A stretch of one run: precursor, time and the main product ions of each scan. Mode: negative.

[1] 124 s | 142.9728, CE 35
m/z 59.0134: 100,
m/z 67.0226: 33,
m/z 70.9456: 54,
m/z 72.9426: 87

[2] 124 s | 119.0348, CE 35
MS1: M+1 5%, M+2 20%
m/z 59.0135: 100

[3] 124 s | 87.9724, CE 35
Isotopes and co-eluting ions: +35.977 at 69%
m/z 58.2561: 100

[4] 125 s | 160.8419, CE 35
m/z 51.1329: 13,
m/z 53.6265: 13,
m/z 56.3601: 14,
m/z 64.0727: 13,
m/z 64.5089: 12,
m/z 75.8149: 12,
m/z 83.3897: 14,
m/z 84.5450: 12,
m/z 99.0081: 19,
m/z 106.4033: 12,
m/z 106.6959: 14,
m/z 110.8397: 14,
m/z 112.4213: 13,
m/z 137.8138: 13,
m/z 160.8417: 100

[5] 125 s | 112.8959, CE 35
m/z 50.1286: 9,
m/z 68.9954: 100,
m/z 91.4166: 10,
m/z 105.6232: 8,
m/z 109.4915: 7

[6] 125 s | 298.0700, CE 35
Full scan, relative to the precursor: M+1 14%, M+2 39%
m/z 78.8769: 46,
m/z 124.0641: 48,
m/z 183.0110: 100

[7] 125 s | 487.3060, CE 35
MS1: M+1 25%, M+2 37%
m/z 140.9755: 19,
m/z 231.1627: 15,
m/z 471.4364: 14,
m/z 487.3052: 100

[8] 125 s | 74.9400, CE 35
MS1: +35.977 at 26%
m/z 60.5130: 79,
m/z 63.4843: 100,
m/z 65.7758: 77,
m/z 66.6336: 92,
m/z 70.3660: 88

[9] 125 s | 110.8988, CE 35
m/z 60.9448: 17,
m/z 66.0345: 28,
m/z 74.0383: 18,
m/z 110.8985: 100

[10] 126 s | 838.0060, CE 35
m/z 54.0392: 43,
m/z 70.9457: 61,
m/z 72.9426: 59,
m/z 82.1062: 44,
m/z 87.9721: 97,
m/z 122.9210: 59,
m/z 142.9724: 77,
m/z 193.9779: 52,
m/z 444.6538: 57,
m/z 445.3199: 55,
m/z 445.9867: 71,
m/z 461.0945: 48,
m/z 463.6505: 50,
m/z 464.3219: 100,
m/z 568.7962: 64

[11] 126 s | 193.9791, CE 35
m/z 58.9302: 21,
m/z 59.0133: 27,
m/z 70.9458: 100,
m/z 87.9722: 28,
m/z 115.0271: 20,
m/z 117.8832: 20,
m/z 142.0888: 21

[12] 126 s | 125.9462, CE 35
m/z 57.3810: 33,
m/z 59.0705: 34,
m/z 68.9953: 100,
m/z 69.9660: 37,
m/z 74.1485: 34,
m/z 83.1740: 40,
m/z 95.3493: 39

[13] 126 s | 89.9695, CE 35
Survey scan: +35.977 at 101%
m/z 66.2577: 83,
m/z 83.3284: 100

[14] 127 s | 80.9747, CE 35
m/z 51.2087: 100,
m/z 55.6269: 80,
m/z 61.6496: 76,
m/z 73.3639: 83,
m/z 75.0804: 84

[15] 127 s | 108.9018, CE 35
m/z 50.2599: 13,
m/z 50.5858: 11,
m/z 52.2761: 14,
m/z 59.8649: 12,
m/z 61.2128: 12,
m/z 65.3113: 14,
m/z 89.1015: 12,
m/z 103.6130: 13,
m/z 108.9016: 100

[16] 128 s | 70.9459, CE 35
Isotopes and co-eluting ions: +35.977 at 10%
m/z 53.2866: 100,
m/z 59.8950: 92

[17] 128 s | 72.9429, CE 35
m/z 55.4781: 92,
m/z 56.0436: 96,
m/z 58.2885: 92,
m/z 62.2656: 94,
m/z 62.4272: 100

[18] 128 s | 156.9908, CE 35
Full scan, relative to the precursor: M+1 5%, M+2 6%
m/z 59.0135: 100

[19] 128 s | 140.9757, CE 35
m/z 59.0135: 100,
m/z 69.0341: 3

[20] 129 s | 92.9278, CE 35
m/z 59.0132: 43,
m/z 62.0160: 29,
m/z 65.0140: 52,
m/z 73.9123: 31,
m/z 92.9275: 100

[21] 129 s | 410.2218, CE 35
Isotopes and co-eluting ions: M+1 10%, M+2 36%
m/z 108.9017: 48,
m/z 110.8986: 100,
m/z 112.8957: 39,
m/z 260.7612: 12,
m/z 264.9811: 9,
m/z 337.8515: 9,
m/z 354.0705: 9

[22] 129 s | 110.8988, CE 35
m/z 80.9648: 100,
m/z 105.9390: 6,
m/z 110.8986: 11

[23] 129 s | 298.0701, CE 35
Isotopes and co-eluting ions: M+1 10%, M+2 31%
m/z 71.0181: 27,
m/z 73.0290: 67,
m/z 92.9274: 100,
m/z 100.0399: 68,
m/z 153.8573: 26,
m/z 154.9666: 33,
m/z 165.9500: 27,
m/z 183.0118: 65

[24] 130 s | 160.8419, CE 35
m/z 59.0133: 12,
m/z 71.0134: 10,
m/z 99.0086: 8,
m/z 108.0388: 8,
m/z 123.9389: 6,
m/z 144.8266: 6,
m/z 160.8416: 100

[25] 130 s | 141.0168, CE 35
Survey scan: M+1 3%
m/z 59.0135: 100

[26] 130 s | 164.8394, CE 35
m/z 93.0453: 20,
m/z 121.0291: 100,
m/z 149.0090: 15,
m/z 164.8370: 87

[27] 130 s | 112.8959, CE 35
m/z 68.9954: 100,
m/z 82.9605: 15,
m/z 94.9766: 11,
m/z 95.9520: 17

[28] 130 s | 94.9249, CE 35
m/z 53.3640: 80,
m/z 58.6762: 77,
m/z 65.7153: 76,
m/z 65.8553: 78,
m/z 66.3486: 76,
m/z 78.1832: 84,
m/z 86.0732: 82,
m/z 86.6688: 100,
m/z 90.6948: 73,
m/z 94.9243: 88

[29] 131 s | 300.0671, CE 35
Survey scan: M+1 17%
m/z 70.9236: 33,
m/z 88.0397: 34,
m/z 92.9274: 100,
m/z 94.9243: 45,
m/z 115.9704: 28,
m/z 149.9736: 40,
m/z 149.9818: 30,
m/z 149.9975: 75,
m/z 150.0049: 44,
m/z 150.0134: 30,
m/z 150.1515: 31

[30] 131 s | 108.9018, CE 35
m/z 50.5593: 41,
m/z 64.9532: 39,
m/z 73.2924: 38,
m/z 80.4610: 44,
m/z 82.6560: 38,
m/z 84.4856: 54,
m/z 95.7598: 42,
m/z 99.6714: 39,
m/z 100.0812: 38,
m/z 108.9011: 100

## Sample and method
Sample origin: Vibrio cholerae
Mass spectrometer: Thermo Fusion Orbitrap
Material: bacterial cells
Method: hilic neg
Strain: N16961 background
This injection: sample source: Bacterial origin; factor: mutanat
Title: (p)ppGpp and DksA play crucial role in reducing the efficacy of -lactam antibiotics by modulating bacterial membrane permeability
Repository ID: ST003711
